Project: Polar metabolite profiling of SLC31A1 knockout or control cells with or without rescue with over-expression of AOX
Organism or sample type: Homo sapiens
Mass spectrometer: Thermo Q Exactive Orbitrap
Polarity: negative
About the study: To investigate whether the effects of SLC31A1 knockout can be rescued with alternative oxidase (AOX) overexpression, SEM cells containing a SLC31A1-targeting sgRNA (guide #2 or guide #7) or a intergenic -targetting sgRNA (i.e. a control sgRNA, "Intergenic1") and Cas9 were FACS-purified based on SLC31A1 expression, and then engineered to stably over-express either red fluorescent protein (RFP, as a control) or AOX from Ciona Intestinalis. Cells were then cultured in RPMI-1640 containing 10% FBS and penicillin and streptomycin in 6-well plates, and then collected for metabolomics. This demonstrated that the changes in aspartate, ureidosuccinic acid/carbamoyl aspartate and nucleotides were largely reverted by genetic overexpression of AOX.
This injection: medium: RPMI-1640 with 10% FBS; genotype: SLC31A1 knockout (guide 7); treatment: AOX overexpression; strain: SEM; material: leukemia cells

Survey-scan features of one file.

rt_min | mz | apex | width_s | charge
12.00 | 118.030 | 1.2e5 | 188 | -
12.00 | 128.969 | 1.0e5 | 8 | -
12.00 | 168.013 | 9.5e4 | 6 | -
12.00 | 393.050 | 9.3e4 | 8 | -
12.00 | 350.977 | 9.1e4 | 5 | -
12.00 | 538.087 | 8.8e4 | 11 | -
12.00 | 493.066 | 8.3e4 | 5 | -
12.00 | 460.903 | 8.1e4 | 5 | -
12.00 | 477.102 | 8.0e4 | 12 | -
12.00 | 187.098 | 7.9e4 | 37 | -
12.00 | 275.015 | 7.7e4 | 3 | -
12.00 | 302.053 | 7.6e4 | 5 | -
12.02 | 491.106 | 8.4e4 | 51 | -
12.02 | 197.998 | 7.9e5 | 23 | -
12.02 | 154.004 | 4.9e5 | 11 | -
12.02 | 247.011 | 4.5e5 | 13 | -
12.02 | 112.988 | 3.0e5 | 9 | -
12.02 | 604.074 | 2.5e5 | 10 | -
12.02 | 153.948 | 1.9e5 | 6 | -
12.02 | 363.095 | 1.4e5 | 18 | -
12.02 | 146.025 | 1.3e5 | 426 | -
12.02 | 150.002 | 1.2e5 | 29 | -
12.02 | 86.025 | 1.1e5 | 350 | -
12.05 | 197.980 | 5.8e5 | 6 | -
12.05 | 113.025 | 2.5e5 | 113 | -
12.05 | 198.062 | 2.5e5 | 8 | -
12.05 | 193.025 | 8.6e4 | 14 | -
12.07 | 453.090 | 7.8e5 | 52 | 1
12.07 | 335.063 | 5.1e5 | 73 | -
12.07 | 212.003 | 4.4e5 | 132 | -
12.07 | 469.086 | 2.3e5 | 21 | 1
12.07 | 395.085 | 2.1e5 | 52 | -
12.07 | 301.021 | 1.1e5 | 20 | -
12.07 | 599.113 | 1.0e5 | 43 | -
12.07 | 246.024 | 9.2e4 | 23 | -
12.07 | 211.003 | 8.3e4 | 6 | -
12.09 | 287.042 | 1.8e5 | 25 | -
12.10 | 449.095 | 1.1e5 | 29 | -
12.12 | 369.001 | 9.0e4 | 15 | -
12.12 | 263.041 | 2.2e5 | 25 | -
